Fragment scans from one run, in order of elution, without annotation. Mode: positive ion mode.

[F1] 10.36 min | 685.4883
87.0431 (305), 99.0790 (474), 101.0958 (373), 115.0738 (324), 117.0910 (652), 175.1315 (342), 186.1225 (486), 233.1732 (440), 244.1646 (404), 247.8309 (326), 267.1794 (425), 302.2081 (318), 305.8708 (566), 325.2198 (532), 331.2127 (349), 380.2444 (297), 389.2499 (541), 409.2679 (460), 438.2901 (682), 447.2923 (692), 467.3067 (597), 496.3295 (366), 505.3358 (756), 525.3503 (512), 563.3765 (471), 621.4201 (816), 679.4631 (999), 680.4706 (328)

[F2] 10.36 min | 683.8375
81.0297 (491), 99.0797 (685), 117.0895 (868), 157.1050 (435), 244.1660 (380), 247.8309 (426), 267.1763 (687), 273.1855 (458), 305.8674 (467), 380.2441 (444), 389.2524 (634), 409.2681 (546), 409.7678 (393), 438.2872 (779), 438.7884 (457), 447.2960 (897), 467.3110 (624), 467.8023 (373), 495.2633 (402), 496.3310 (590), 505.3318 (585), 525.3505 (428), 563.3800 (696), 621.4167 (584), 663.4551 (560), 664.4539 (477), 679.4656 (999), 680.4678 (479)

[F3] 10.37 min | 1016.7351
87.0418 (42), 99.0786 (44), 117.0897 (72), 157.1232 (40), 175.1320 (51), 233.1717 (38), 273.1894 (38), 389.2472 (62), 447.2951 (65), 505.3366 (123), 563.3741 (102), 564.3748 (45), 621.4157 (148), 622.4210 (39), 679.4634 (153), 737.5032 (146), 738.4984 (86), 795.5383 (136), 796.5487 (62), 853.5789 (85), 854.6017 (58), 911.6310 (97), 969.6643 (67), 1013.7501 (84), 1014.2537 (90), 1014.7576 (46), 1015.2145 (124), 1016.7323 (999)

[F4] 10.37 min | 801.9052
87.0419 (257), 117.0923 (155), 157.1217 (189), 175.1306 (339), 215.1406 (155), 267.1743 (135), 273.1881 (164), 313.1980 (162), 402.9362 (151), 409.2694 (164), 447.2932 (184), 467.8159 (135), 496.3331 (276), 496.8344 (189), 505.3366 (175), 554.8766 (217), 679.4583 (203), 680.4614 (221), 737.5001 (244), 784.2044 (143), 795.5384 (335), 795.8905 (164), 796.5464 (257), 799.2457 (184), 799.9224 (201), 800.0197 (139), 800.2548 (237), 801.9022 (999)

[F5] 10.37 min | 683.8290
81.0308 (374), 99.0793 (700), 117.0917 (685), 157.1216 (426), 175.1318 (586), 215.1467 (361), 233.1721 (407), 247.8300 (530), 267.1786 (558), 273.1861 (376), 305.8766 (458), 325.2159 (504), 331.2182 (437), 389.2522 (629), 409.2653 (500), 438.2914 (713), 447.2972 (749), 467.3097 (604), 467.8124 (543), 496.3302 (432), 505.3356 (557), 551.3303 (376), 554.3710 (367), 563.3740 (713), 621.4166 (906), 663.4589 (581), 679.4626 (999), 680.4635 (437)

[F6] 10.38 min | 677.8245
186.1272 (86), 215.1460 (126), 228.8158 (110), 247.8293 (169), 267.1755 (110), 305.8707 (100), 313.1964 (118), 337.1038 (523), 365.1358 (999), 366.1430 (142), 380.2469 (127), 383.1419 (103), 389.2535 (107), 409.2650 (170), 438.2845 (129), 447.2931 (161), 467.3111 (101), 495.2701 (142), 496.2667 (88), 496.3358 (130), 505.3313 (164), 525.3484 (97), 551.3337 (122), 554.3708 (95), 563.3819 (138), 607.3875 (92), 663.4536 (189), 664.4598 (119)

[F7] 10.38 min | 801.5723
87.0432 (122), 99.0783 (152), 101.0954 (120), 117.0900 (131), 157.1209 (131), 159.1377 (123), 186.1236 (172), 215.1441 (105), 244.1623 (102), 273.1881 (97), 389.2499 (120), 438.2844 (175), 447.2940 (196), 496.3310 (164), 505.3367 (159), 525.3488 (195), 554.8777 (102), 583.8860 (101), 621.4194 (253), 670.4645 (98), 679.4584 (118), 737.5078 (178), 795.5472 (219), 795.8964 (133), 796.5662 (99), 799.5831 (258), 799.9148 (98), 801.5729 (999)

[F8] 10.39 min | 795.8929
117.0911 (292), 233.1757 (187), 267.1782 (169), 302.2111 (243), 305.8694 (245), 325.2206 (158), 351.2282 (156), 380.2505 (164), 389.2491 (179), 409.2654 (259), 438.2823 (376), 447.2956 (210), 467.3161 (296), 467.8177 (197), 496.3320 (319), 505.3385 (230), 525.3550 (162), 554.3666 (162), 583.3919 (261), 612.4153 (206), 621.4195 (197), 679.4819 (204), 737.5021 (191), 747.4788 (193), 792.5382 (185), 793.1879 (177), 793.4975 (999), 793.5829 (177)

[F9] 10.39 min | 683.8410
81.0300 (397), 99.0783 (495), 117.0900 (623), 175.1327 (559), 186.1242 (563), 244.1651 (327), 247.8320 (579), 267.1777 (474), 305.8728 (514), 325.2233 (420), 380.2462 (546), 383.2606 (348), 389.2481 (712), 409.2689 (699), 409.7708 (380), 429.2850 (382), 438.2904 (959), 447.2931 (798), 467.3103 (584), 495.2650 (521), 496.3279 (485), 505.3383 (729), 525.3519 (397), 563.3798 (521), 621.4175 (726), 622.4274 (373), 679.4603 (999), 680.4639 (370)

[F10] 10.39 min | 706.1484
81.0300 (45), 87.0460 (47), 117.0885 (82), 175.1304 (51), 215.1570 (44), 363.2496 (42), 365.1349 (999), 366.1366 (125), 380.2552 (55), 388.9329 (40), 429.2817 (59), 445.2739 (43), 503.3182 (45), 563.3728 (42), 663.4609 (53), 686.8115 (354), 687.1415 (362), 687.4745 (235), 687.8000 (106), 690.8464 (45), 699.4879 (51), 702.5430 (46), 702.8496 (43), 703.5131 (60), 703.8326 (127), 704.1561 (42), 704.4911 (126), 706.1479 (633)

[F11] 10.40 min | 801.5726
87.0424 (207), 99.0790 (185), 117.0900 (287), 157.1212 (89), 175.1328 (238), 186.1269 (109), 302.2068 (95), 363.9153 (104), 383.9287 (95), 389.2497 (121), 409.2702 (95), 438.2901 (114), 447.2975 (155), 467.3137 (140), 496.3266 (141), 496.8299 (100), 525.8526 (94), 553.3533 (107), 554.3707 (122), 621.4107 (113), 679.4652 (140), 737.4933 (107), 795.5580 (148), 795.8845 (90), 799.4875 (138), 799.5297 (93), 799.9159 (180), 801.5692 (999)

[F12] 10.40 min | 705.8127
81.0291 (63), 87.0416 (77), 157.1234 (48), 186.1306 (45), 306.2060 (49), 365.1376 (919), 366.1386 (114), 367.1428 (57), 408.2559 (53), 445.2762 (45), 580.7354 (46), 632.4220 (62), 686.4512 (52), 686.8071 (386), 687.1407 (335), 687.4717 (303), 687.8250 (48), 702.8457 (53), 703.7263 (49), 704.1664 (107), 705.8120 (999)

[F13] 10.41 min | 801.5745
87.0442 (72), 99.0800 (90), 117.0885 (180), 157.1205 (70), 175.1356 (160), 186.1232 (75), 233.1774 (84), 244.1676 (120), 286.8624 (66), 389.2544 (68), 409.2639 (80), 438.2803 (75), 447.3007 (121), 467.3144 (88), 496.3259 (161), 525.3508 (152), 525.8533 (81), 583.3895 (127), 612.9210 (73), 621.4202 (126), 679.4652 (101), 686.8029 (104), 737.5057 (107), 795.5460 (194), 795.8857 (70), 796.5478 (72), 799.5917 (70), 801.5701 (999)

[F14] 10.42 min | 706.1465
87.0408 (44), 117.0902 (97), 203.1282 (38), 228.8194 (51), 273.1827 (44), 363.9371 (34), 365.1363 (893), 366.1411 (171), 389.2453 (48), 409.2538 (53), 467.3054 (35), 675.4695 (34), 686.8016 (310), 687.1375 (290), 687.2209 (34), 687.4786 (108), 687.8059 (101), 688.1569 (59), 703.8207 (97), 704.1486 (91), 704.4919 (120), 706.1463 (999)

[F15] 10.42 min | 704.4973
87.0450 (172), 117.0868 (80), 233.1733 (89), 247.8298 (80), 267.1818 (80), 305.1994 (75), 306.1978 (68), 331.2163 (83), 365.1344 (999), 366.1341 (204), 387.2347 (68), 388.2148 (70), 447.2889 (74), 656.6600 (67), 686.8175 (145), 687.1409 (218), 687.4747 (100), 700.4769 (112), 701.4999 (80), 701.6147 (68), 701.9838 (67), 702.5128 (72)

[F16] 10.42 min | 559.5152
87.0392 (33), 90.9756 (16), 144.9333 (19), 226.9552 (16), 232.1055 (14), 273.0230 (15), 286.9852 (14), 298.0345 (22), 335.1533 (13), 337.1152 (13), 345.2327 (16), 359.0001 (24), 365.1206 (20), 384.8561 (15), 403.9271 (13), 439.2923 (14), 511.9830 (16), 515.3074 (18), 515.3529 (15), 516.3168 (23), 538.3470 (34), 539.3874 (14), 543.4968 (13), 556.4289 (32), 557.3751 (29), 557.4272 (24), 557.4609 (21), 559.5174 (999)

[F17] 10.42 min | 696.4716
81.0253 (66), 87.0424 (243), 132.9859 (71), 157.1216 (66), 247.1595 (65), 247.8268 (63), 340.8871 (77), 438.2964 (140), 445.2792 (105), 467.3145 (95), 495.3381 (77), 505.3325 (65), 559.5223 (75), 603.7565 (72), 662.0247 (69), 679.4538 (66), 680.4611 (65), 692.4673 (112), 692.8055 (160), 693.1281 (112), 693.4061 (94), 693.4518 (128), 693.5148 (138), 693.5612 (106), 694.4890 (86), 694.9714 (66), 696.4739 (999)

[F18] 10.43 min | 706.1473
81.0289 (63), 87.0445 (68), 115.0749 (45), 117.0867 (41), 193.1403 (43), 233.1729 (61), 234.1820 (36), 267.1741 (34), 306.2175 (34), 363.9224 (45), 365.0489 (58), 365.1342 (572), 366.1421 (175), 429.2861 (37), 438.2861 (65), 467.8081 (38), 621.4255 (41), 677.4412 (35), 686.8030 (177), 687.1365 (225), 687.4716 (215), 687.8063 (73), 703.8237 (70), 704.1597 (165), 704.4883 (214), 704.5552 (44), 706.1516 (999)

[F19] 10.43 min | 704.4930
87.0440 (211), 157.1235 (80), 175.1335 (106), 267.1714 (90), 273.1782 (73), 285.8508 (72), 286.8570 (75), 286.8880 (63), 305.8728 (82), 325.2175 (89), 365.1353 (999), 366.1455 (114), 379.2412 (120), 380.2430 (91), 467.3076 (162), 525.3432 (65), 612.4384 (63), 621.3994 (81), 677.4326 (94), 686.8059 (215), 687.1437 (267), 687.4674 (85), 701.4305 (129), 701.5015 (63), 702.9832 (67), 704.4879 (229)

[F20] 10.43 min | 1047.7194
82.0632 (22), 87.0422 (60), 99.0787 (46), 115.0710 (30), 175.1342 (24), 244.1666 (21), 372.2369 (21), 383.2747 (22), 445.2790 (35), 471.8548 (22), 503.3166 (38), 534.3794 (29), 621.4286 (23), 622.4163 (34), 647.4205 (21), 1018.7147 (201), 1019.1286 (39), 1019.2111 (66), 1019.6993 (145), 1023.7034 (27), 1024.1819 (36), 1024.7107 (35), 1044.0756 (21), 1044.2319 (109), 1044.7311 (135), 1045.2399 (101), 1045.7355 (84), 1047.7177 (999)

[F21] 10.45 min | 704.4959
87.0424 (156), 99.0775 (96), 157.1192 (98), 175.1304 (80), 200.1216 (82), 243.1525 (79), 247.8021 (74), 267.1760 (82), 365.1383 (999), 366.1442 (176), 389.2600 (77), 408.2629 (193), 437.2806 (81), 445.2883 (89), 495.8388 (75), 505.3495 (107), 661.4563 (124), 686.8202 (179), 687.1688 (123), 687.4719 (91), 699.1546 (94), 700.9792 (75), 701.4380 (88), 702.1349 (105), 702.4598 (84), 704.4994 (340)

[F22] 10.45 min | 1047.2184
87.0420 (76), 117.0883 (40), 233.1759 (35), 255.1590 (36), 389.2574 (37), 417.2491 (35), 505.3342 (40), 564.3793 (37), 592.3812 (35), 722.4891 (39), 737.5058 (52), 853.5837 (67), 922.6951 (42), 960.1813 (39), 1018.7103 (207), 1019.2073 (145), 1019.7118 (53), 1024.2029 (46), 1024.7227 (40), 1027.6976 (37), 1037.7875 (53), 1041.6541 (38), 1042.7760 (46), 1044.2430 (264), 1044.7322 (273), 1045.2437 (269), 1045.6963 (57), 1047.2119 (999)

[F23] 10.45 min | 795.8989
87.0424 (244), 99.0792 (278), 101.0941 (426), 115.0751 (176), 117.0912 (218), 175.1324 (225), 233.1771 (182), 291.2158 (163), 305.8734 (213), 325.2189 (157), 380.2470 (221), 409.2724 (370), 409.7750 (225), 438.2895 (182), 447.2945 (298), 467.3108 (140), 496.3325 (287), 496.8389 (182), 505.3374 (231), 525.3509 (263), 554.3731 (342), 559.5156 (211), 563.3746 (219), 583.4105 (145), 621.4235 (182), 679.4632 (182), 737.5078 (190), 793.4956 (999)

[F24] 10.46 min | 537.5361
281.2951 (175), 282.2800 (999), 283.2822 (214), 284.2895 (23), 299.3057 (213), 300.3105 (36), 537.5352 (523)

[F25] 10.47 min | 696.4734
87.0424 (95), 99.0816 (93), 117.0900 (84), 118.0953 (90), 137.1076 (145), 229.1538 (88), 233.1779 (86), 243.1727 (88), 244.1669 (93), 247.8309 (78), 305.1978 (79), 311.2909 (98), 313.1981 (95), 328.9036 (78), 329.1917 (102), 447.2887 (84), 496.3239 (86), 554.3666 (98), 559.5172 (825), 560.5196 (188), 561.5302 (78), 619.4078 (102), 679.4778 (95), 693.4676 (102), 694.4614 (162), 694.4921 (220), 694.8101 (183), 696.4721 (999)

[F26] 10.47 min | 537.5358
281.2939 (180), 282.2794 (999), 283.2813 (205), 284.2817 (24), 299.3052 (209), 300.3080 (35), 537.5352 (859)

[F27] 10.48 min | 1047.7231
81.0296 (21), 87.0420 (65), 115.0736 (23), 117.0915 (43), 229.1441 (17), 233.1785 (19), 314.2320 (16), 417.2458 (29), 561.3555 (22), 621.4284 (17), 679.4425 (17), 737.4999 (27), 795.5429 (35), 803.2415 (29), 853.5735 (17), 1018.6910 (26), 1019.2164 (27), 1019.7100 (17), 1024.1890 (27), 1025.2081 (37), 1043.7649 (21), 1044.2275 (121), 1044.7271 (137), 1045.2402 (228), 1045.5586 (18), 1045.7527 (184), 1045.8793 (16), 1047.7207 (999)

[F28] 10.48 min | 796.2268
99.0790 (304), 101.0941 (247), 115.0717 (227), 117.0899 (297), 157.1218 (171), 186.1203 (249), 215.1485 (196), 233.1727 (240), 305.8784 (271), 313.1988 (179), 331.2084 (174), 351.2231 (174), 380.2451 (247), 389.2544 (259), 409.2617 (239), 438.2860 (314), 438.7859 (214), 447.2946 (224), 467.3133 (383), 496.8291 (166), 505.3385 (189), 525.3468 (337), 559.5185 (177), 583.3902 (204), 621.4237 (171), 737.5040 (271), 793.4913 (999), 794.4920 (374)

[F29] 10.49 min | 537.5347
281.2954 (219), 282.2786 (999), 283.2827 (157), 299.3059 (214), 300.3105 (39), 310.3128 (22), 537.5351 (892)

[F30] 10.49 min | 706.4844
87.0419 (58), 101.0952 (38), 117.0881 (38), 215.1442 (53), 233.1761 (23), 247.8306 (21), 291.2127 (20), 305.8714 (20), 325.2197 (25), 329.1956 (20), 365.1315 (181), 366.1386 (57), 389.2525 (21), 400.7648 (19), 437.2800 (30), 447.2883 (27), 467.3064 (32), 495.3232 (23), 621.4174 (33), 686.8033 (21), 687.1471 (35), 699.4907 (25), 703.8236 (69), 704.1500 (71), 704.4842 (67), 704.8289 (83), 704.9703 (21), 706.4843 (999)

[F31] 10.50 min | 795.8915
87.0431 (221), 99.0793 (298), 101.0942 (183), 115.0740 (151), 117.0909 (269), 157.1084 (165), 157.1186 (163), 175.1330 (180), 186.1218 (154), 267.1642 (171), 343.2441 (177), 389.2566 (196), 438.2868 (472), 447.2899 (349), 467.3066 (341), 496.3266 (313), 496.8305 (191), 505.3371 (150), 525.3483 (381), 554.8779 (270), 559.5131 (291), 563.3659 (191), 583.3935 (278), 621.4206 (166), 641.4399 (169), 679.4604 (221), 737.4999 (309), 793.4913 (999)

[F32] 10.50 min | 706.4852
81.0290 (30), 87.0429 (43), 99.0787 (28), 117.0892 (45), 175.1326 (24), 186.1227 (39), 215.1433 (22), 233.1749 (24), 267.1773 (27), 273.1898 (25), 305.8717 (28), 325.2162 (27), 365.1349 (170), 366.1386 (38), 409.2666 (24), 438.2950 (29), 447.2924 (30), 496.3315 (31), 563.3725 (28), 621.4165 (26), 679.4587 (36), 698.8273 (24), 699.1694 (22), 703.8215 (59), 704.1486 (36), 704.4888 (97), 704.8256 (108), 706.4831 (999)

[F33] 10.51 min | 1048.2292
87.0426 (88), 88.0468 (18), 99.0782 (21), 233.1753 (25), 505.3324 (18), 621.4149 (30), 622.4222 (15), 737.4984 (30), 795.5573 (19), 851.5586 (15), 853.5915 (22), 911.6270 (22), 969.6620 (15), 1018.6783 (15), 1023.7006 (40), 1024.1434 (15), 1024.2040 (42), 1027.7070 (21), 1044.2339 (47), 1044.7274 (116), 1045.1649 (32), 1045.2419 (149), 1045.7550 (93), 1046.2384 (78), 1046.4445 (15), 1046.5309 (31), 1046.7068 (606), 1048.2286 (999)

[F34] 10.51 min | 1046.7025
81.0288 (26), 87.0421 (81), 233.1709 (35), 244.1679 (25), 313.2023 (46), 621.4239 (61), 679.4628 (61), 737.5044 (51), 738.4935 (32), 742.5350 (26), 795.5522 (25), 803.5482 (30), 853.5544 (32), 853.5922 (25), 911.6245 (47), 970.6675 (33), 1018.7177 (31), 1023.7057 (42), 1024.2133 (81), 1024.6987 (35), 1025.2051 (47), 1042.2433 (37), 1042.7522 (39), 1043.7518 (30), 1044.2280 (157), 1044.6196 (29), 1044.7373 (246), 1046.7078 (999)

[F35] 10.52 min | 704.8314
81.0295 (172), 87.0433 (239), 101.0944 (225), 117.0896 (335), 157.1226 (160), 186.1225 (130), 215.1458 (169), 267.1832 (161), 273.1862 (134), 286.8617 (142), 305.8699 (151), 325.2208 (208), 363.9079 (137), 365.1383 (999), 366.1362 (151), 380.2455 (152), 389.2476 (255), 409.2667 (141), 438.2876 (212), 447.2960 (172), 467.3114 (196), 496.3292 (148), 563.3770 (232), 621.4179 (258), 679.4600 (248), 698.8276 (157), 699.1474 (173), 704.8344 (807)

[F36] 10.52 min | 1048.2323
87.0417 (48), 157.1259 (17), 200.1207 (12), 203.1305 (17), 413.2970 (13), 448.2967 (13), 505.3270 (15), 563.3853 (18), 621.4137 (17), 679.4603 (21), 737.5086 (26), 853.5766 (15), 854.5854 (17), 911.6474 (17), 1023.6992 (17), 1024.1976 (21), 1024.7043 (20), 1044.2256 (75), 1044.7249 (124), 1045.2373 (155), 1045.7502 (104), 1045.8958 (17), 1046.2502 (91), 1046.3821 (14), 1046.5244 (23), 1046.6066 (26), 1046.7048 (488), 1048.2299 (999)

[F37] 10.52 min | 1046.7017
87.0433 (95), 115.0761 (53), 117.0909 (49), 203.1275 (29), 233.1749 (48), 273.1687 (37), 447.2878 (42), 505.3365 (29), 561.3734 (37), 563.3742 (52), 564.3848 (44), 621.4108 (37), 677.4576 (29), 737.4974 (43), 795.5460 (31), 853.5853 (27), 911.6222 (59), 969.6553 (34), 970.6646 (31), 1018.7284 (28), 1023.7123 (75), 1024.2095 (113), 1024.7010 (32), 1025.2059 (62), 1042.7454 (29), 1044.2244 (87), 1044.7319 (183), 1046.7046 (999)

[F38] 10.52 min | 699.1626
81.0312 (399), 87.0408 (518), 99.0792 (199), 101.0938 (327), 117.0904 (661), 157.1063 (210), 215.1467 (266), 233.1714 (220), 267.1780 (311), 286.8586 (250), 302.2041 (276), 371.2413 (348), 380.2545 (364), 389.2493 (295), 438.7856 (239), 447.2919 (444), 467.3190 (340), 496.3239 (332), 505.3319 (385), 525.3474 (231), 559.5096 (505), 560.5202 (311), 574.3832 (207), 679.4612 (529), 696.1418 (999), 696.4770 (874), 696.8056 (664), 697.1358 (210)

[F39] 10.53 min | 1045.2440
87.0418 (224), 99.0778 (191), 117.0881 (95), 175.1298 (107), 200.1213 (122), 203.1277 (75), 233.1720 (103), 389.2472 (127), 505.3359 (114), 563.3689 (83), 679.4586 (131), 737.5084 (277), 738.5074 (93), 795.5030 (70), 795.5463 (175), 853.5997 (117), 854.5911 (72), 969.6609 (125), 1023.6947 (210), 1024.2107 (189), 1025.1997 (88), 1025.7172 (111), 1027.7257 (95), 1041.7559 (92), 1042.2681 (75), 1043.2688 (83), 1043.7019 (81), 1045.2412 (999)

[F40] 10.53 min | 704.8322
81.0302 (330), 87.0422 (423), 99.0782 (281), 117.0886 (391), 175.1320 (232), 186.1287 (206), 233.1740 (232), 247.8260 (362), 302.2053 (185), 305.8701 (202), 344.8999 (183), 365.1356 (999), 366.1418 (176), 371.2435 (277), 380.2471 (309), 389.2501 (263), 409.2683 (238), 438.2890 (258), 447.2964 (474), 467.3120 (202), 505.3295 (498), 525.3506 (304), 563.3699 (454), 621.4197 (330), 679.4544 (379), 702.5063 (217), 704.8309 (654)

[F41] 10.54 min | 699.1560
87.0418 (522), 101.0956 (560), 117.0892 (863), 175.1314 (347), 186.1241 (379), 233.1765 (519), 247.8347 (326), 267.1767 (510), 305.8688 (291), 371.2402 (359), 380.2430 (551), 389.2524 (643), 438.2881 (326), 445.2792 (323), 447.2919 (368), 467.3099 (581), 496.3266 (667), 496.8302 (403), 505.3321 (549), 525.3595 (291), 559.5104 (391), 563.3867 (415), 621.4185 (534), 679.4630 (359), 696.1350 (709), 696.4652 (999), 696.7955 (587), 697.4858 (305)

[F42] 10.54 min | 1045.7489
87.0431 (332), 99.0789 (169), 117.0883 (121), 175.1296 (98), 447.2835 (91), 487.3292 (67), 505.3284 (135), 563.3709 (157), 621.4138 (166), 623.4235 (74), 679.4560 (148), 737.5076 (158), 738.5067 (117), 795.5502 (170), 851.5687 (71), 853.5829 (206), 911.6146 (106), 969.6740 (73), 1023.7025 (113), 1024.2247 (148), 1024.6877 (118), 1024.7507 (80), 1027.7003 (91), 1042.2621 (133), 1042.7727 (203), 1043.7389 (84), 1044.2316 (596), 1045.7468 (999)

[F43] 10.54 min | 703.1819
81.0315 (370), 99.0785 (520), 101.0951 (570), 117.0866 (604), 157.1212 (315), 175.1302 (385), 186.1239 (459), 215.1468 (344), 267.1745 (468), 305.8773 (468), 325.2197 (459), 365.1366 (999), 389.2512 (705), 409.2612 (438), 438.2849 (684), 438.7982 (338), 447.2944 (442), 467.3124 (650), 496.3253 (581), 505.3318 (684), 525.3496 (331), 554.3692 (527), 554.8727 (356), 563.3708 (536), 621.4166 (440), 679.4587 (757), 699.4780 (634), 699.9747 (363)

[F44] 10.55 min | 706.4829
81.0307 (24), 87.0425 (22), 99.0776 (19), 117.0901 (17), 175.1322 (34), 186.1238 (19), 215.1434 (17), 244.1676 (21), 247.8288 (16), 248.1618 (16), 267.1800 (23), 325.2139 (25), 363.9140 (17), 365.1333 (55), 438.2868 (23), 447.2907 (22), 467.3125 (22), 505.3325 (19), 563.3715 (20), 621.4164 (16), 679.4554 (25), 698.8253 (17), 699.1620 (18), 703.8182 (19), 704.1508 (32), 704.4951 (69), 704.8320 (80), 706.4845 (999)

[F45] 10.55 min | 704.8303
81.0299 (200), 87.0426 (257), 99.0790 (349), 117.0901 (742), 175.1310 (436), 186.1214 (270), 233.1740 (319), 244.1669 (312), 247.8259 (328), 273.1847 (201), 286.8568 (340), 305.8723 (426), 325.2195 (333), 331.2075 (219), 364.2503 (242), 365.1349 (810), 389.2502 (354), 409.2655 (283), 409.7650 (237), 438.2871 (421), 447.2920 (483), 467.3110 (249), 467.8125 (224), 496.3299 (247), 563.3711 (276), 621.4188 (265), 679.4584 (589), 704.8307 (999)

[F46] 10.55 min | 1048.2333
87.0430 (28), 99.0769 (19), 117.0891 (13), 313.1996 (13), 447.2941 (21), 505.3305 (13), 621.4100 (14), 622.4311 (13), 677.4402 (10), 679.4751 (14), 737.4890 (30), 795.5491 (18), 853.5930 (13), 854.5958 (18), 911.6299 (15), 969.6699 (13), 1023.6871 (15), 1024.2053 (26), 1025.7091 (12), 1027.7153 (14), 1037.2625 (10), 1044.2480 (15), 1044.7317 (76), 1045.2478 (119), 1045.7517 (119), 1046.2609 (70), 1046.7042 (229), 1048.2295 (999)

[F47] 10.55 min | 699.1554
81.0290 (588), 87.0435 (332), 99.0793 (798), 117.0893 (633), 157.1235 (292), 175.1308 (621), 186.1214 (446), 267.1779 (483), 273.1894 (463), 306.2074 (463), 331.2210 (301), 380.2473 (440), 389.2540 (488), 409.2673 (301), 438.2880 (562), 447.2896 (999), 467.3131 (502), 467.8091 (307), 496.3230 (497), 496.8356 (400), 505.3358 (335), 525.3507 (326), 554.3671 (284), 563.3738 (341), 621.4101 (483), 679.4683 (429), 696.1295 (397), 696.4647 (746)

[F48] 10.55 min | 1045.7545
81.0313 (83), 87.0414 (203), 99.0774 (82), 117.0889 (125), 175.1325 (135), 389.2524 (142), 390.2491 (74), 447.2911 (127), 505.3350 (161), 563.3716 (161), 621.4091 (170), 677.4452 (78), 679.4533 (161), 680.4664 (115), 681.4603 (80), 737.5096 (198), 738.4941 (79), 795.5406 (234), 796.5417 (99), 853.5888 (232), 911.6171 (160), 959.6325 (74), 969.6788 (166), 1027.7098 (103), 1042.7593 (156), 1043.2751 (162), 1044.2357 (548), 1045.7540 (999)

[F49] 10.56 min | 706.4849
81.0293 (20), 87.0417 (23), 99.0791 (25), 117.0906 (39), 175.1325 (23), 186.1228 (19), 215.1435 (18), 233.1733 (16), 247.8307 (29), 267.1773 (23), 305.8714 (23), 365.1381 (51), 389.2549 (24), 447.2931 (28), 467.3099 (28), 467.8083 (16), 496.3306 (16), 563.3784 (25), 621.4178 (28), 679.4622 (29), 680.4583 (17), 698.8231 (16), 699.4918 (19), 703.8132 (22), 704.1519 (21), 704.4950 (47), 704.8329 (56), 706.4843 (999)

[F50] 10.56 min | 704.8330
81.0308 (409), 99.0797 (622), 117.0897 (770), 157.1201 (294), 186.1238 (435), 247.8335 (396), 267.1775 (491), 273.1848 (413), 286.8598 (280), 305.8679 (294), 325.2212 (441), 331.2145 (312), 363.9122 (294), 365.1338 (982), 366.1402 (299), 389.2518 (484), 438.2881 (529), 438.7869 (261), 447.2913 (590), 467.3044 (350), 467.8128 (282), 496.3361 (304), 505.3336 (487), 563.3835 (333), 621.4246 (488), 679.4537 (622), 680.4664 (299), 704.8301 (999)

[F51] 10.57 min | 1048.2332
87.0421 (14), 99.0804 (12), 101.0959 (12), 117.0868 (12), 175.1311 (12), 447.2955 (17), 621.4122 (17), 679.4548 (23), 737.4988 (21), 738.4945 (10), 795.5419 (26), 796.5449 (11), 797.5502 (9), 853.5881 (11), 854.5856 (12), 911.6393 (17), 912.6362 (12), 969.6749 (17), 1023.7021 (11), 1024.1995 (16), 1044.2225 (34), 1044.7377 (38), 1045.2460 (127), 1045.7629 (100), 1046.2520 (84), 1046.4791 (9), 1046.7074 (199), 1048.2307 (999)

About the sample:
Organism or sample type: Homo sapiens
Instrument: maXis
Preparation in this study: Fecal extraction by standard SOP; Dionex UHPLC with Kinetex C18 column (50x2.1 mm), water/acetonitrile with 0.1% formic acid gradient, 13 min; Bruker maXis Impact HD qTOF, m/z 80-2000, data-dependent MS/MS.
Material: feces
Study: Danone fermentation study
Repository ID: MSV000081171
